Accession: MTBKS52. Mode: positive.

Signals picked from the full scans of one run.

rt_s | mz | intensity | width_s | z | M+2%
1083 | 133.975 | 2.5e1 | 6 | - | -
1083 | 631.641 | 1.0e1 | 5 | - | -
1083 | 440.781 | 9.1e0 | 5 | - | -
1083 | 363.797 | 4.8e1 | 5 | - | -
1084 | 184.983 | 4.0e1 | 6 | - | -
1084 | 172.003 | 3.7e1 | 7 | - | -
1084 | 236.956 | 2.9e1 | 4 | - | -
1084 | 521.713 | 1.2e1 | 3 | - | -
1084 | 604.593 | 1.2e1 | 4 | - | -
1084 | 143.967 | 5.0e1 | 6 | - | -
1084 | 100.508 | 2.2e1 | 4 | - | -
1084 | 151.960 | 1.7e1 | 6 | - | -
1084 | 417.742 | 1.3e1 | 4 | - | -
1084 | 539.662 | 1.2e1 | 4 | - | -
1085 | 334.878 | 1.0e2 | 3 | - | -
1085 | 112.015 | 3.5e1 | 6 | - | -
1085 | 486.751 | 2.3e1 | 3 | - | -
1085 | 318.818 | 2.3e1 | 5 | - | -
1085 | 138.983 | 1.1e1 | 5 | - | -
1085 | 264.873 | 1.1e1 | 5 | - | -
1085 | 414.754 | 6.7e1 | 7 | - | -
1085 | 457.788 | 1.5e1 | 4 | - | -
1086 | 117.941 | 2.4e1 | 4 | - | -
1086 | 140.961 | 2.2e1 | 7 | - | -
1086 | 307.845 | 1.2e1 | 4 | - | -
1086 | 501.757 | 1.1e1 | 4 | - | -
1086 | 511.710 | 9.1e0 | 3 | - | -
1087 | 100.515 | 1.8e1 | 4 | - | -
1087 | 379.877 | 5.1e0 | 5 | - | -
1087 | 193.928 | 1.1e2 | 5 | - | -
1087 | 114.968 | 6.3e1 | 5 | - | -
1088 | 117.975 | 1.1e1 | 7 | - | -
1088 | 638.583 | 8.1e0 | 4 | - | -
1088 | 137.964 | 7.1e0 | 5 | - | -
1089 | 258.895 | 1.1e2 | 4 | - | -
1089 | 139.973 | 5.8e1 | 4 | - | -
1089 | 131.933 | 1.9e1 | 8 | - | -
1090 | 102.502 | 4.1e0 | 4 | - | -
1090 | 263.875 | 2.7e1 | 4 | - | -
1090 | 140.967 | 1.6e1 | 4 | - | -
1091 | 112.962 | 2.7e1 | 3 | - | -
1091 | 195.937 | 9.1e0 | 5 | - | -
1092 | 156.003 | 1.3e1 | 6 | - | -
1092 | 223.914 | 1.1e1 | 5 | - | -
1092 | 262.895 | 9.3e0 | 5 | - | -
1092 | 136.468 | 8.1e0 | 5 | - | -
1092 | 364.801 | 6.7e0 | 6 | - | -
1092 | 142.967 | 4.9e1 | 12 | - | -
1092 | 218.885 | 7.0e0 | 8 | - | -
1093 | 583.664 | 5.1e0 | 4 | - | -
1093 | 114.971 | 4.9e1 | 6 | - | -
1093 | 149.959 | 2.2e1 | 4 | - | -
1093 | 486.775 | 8.5e0 | 3 | - | -
1094 | 159.973 | 6.7e1 | 10 | - | -
1094 | 111.027 | 2.9e1 | 7 | - | -
1094 | 171.996 | 1.8e1 | 5 | - | -
1094 | 151.957 | 1.2e1 | 3 | - | -
1094 | 455.770 | 1.3e1 | 7 | - | -
1095 | 135.945 | 9.3e0 | 5 | - | -
1095 | 146.944 | 7.1e0 | 4 | - | -
1096 | 408.777 | 2.4e1 | 6 | - | -
1096 | 145.962 | 2.2e1 | 4 | - | -
1096 | 165.450 | 1.4e1 | 4 | - | -
1096 | 101.962 | 7.1e0 | 4 | - | -
1096 | 304.919 | 9.1e0 | 6 | - | -
1096 | 163.960 | 4.4e0 | 3 | - | -
1097 | 261.873 | 8.1e0 | 4 | - | -
1097 | 301.911 | 5.1e0 | 6 | - | -
1097 | 142.963 | 4.9e1 | 10 | - | -
1097 | 149.957 | 2.1e1 | 5 | - | -
1097 | 107.965 | 8.4e0 | 6 | - | -
1098 | 210.933 | 2.5e1 | 5 | - | -
1099 | 112.959 | 2.5e1 | 4 | - | -
1099 | 140.959 | 9.1e0 | 8 | - | -
1100 | 153.950 | 1.4e1 | 3 | - | -
1100 | 152.958 | 4.1e0 | 4 | - | -
1100 | 117.958 | 1.3e1 | 5 | - | -
1100 | 149.034 | 5.1e0 | 4 | - | -
1101 | 184.985 | 1.4e1 | 5 | - | -
1102 | 175.051 | 3.0e0 | 5 | - | -
1102 | 114.072 | 8.6e0 | 7 | - | -
1102 | 183.985 | 6.1e0 | 4 | - | -
1103 | 338.852 | 2.9e1 | 3 | - | -
1103 | 100.509 | 9.1e0 | 13 | - | -
1104 | 131.927 | 7.1e0 | 6 | - | -
1105 | 139.028 | 1.1e1 | 2 | - | -
1105 | 137.975 | 1.0e1 | 8 | - | -
1105 | 124.954 | 5.1e0 | 6 | - | -
1106 | 244.882 | 4.1e0 | 3 | - | -
1106 | 441.792 | 3.0e0 | 4 | - | -
1107 | 146.936 | 1.3e1 | 8 | - | -
1107 | 148.975 | 2.0e0 | 4 | - | -
1107 | 115.079 | 2.0e0 | 6 | - | -
1108 | 128.957 | 5.5e1 | 5 | - | -
1108 | 143.984 | 1.3e1 | 4 | - | -
1108 | 125.963 | 4.1e0 | 5 | - | -
1108 | 466.775 | 3.0e0 | 4 | - | -
1108 | 259.877 | 1.7e1 | 4 | - | -
1109 | 154.963 | 1.4e1 | 4 | - | -
1109 | 340.848 | 3.0e0 | 3 | - | -
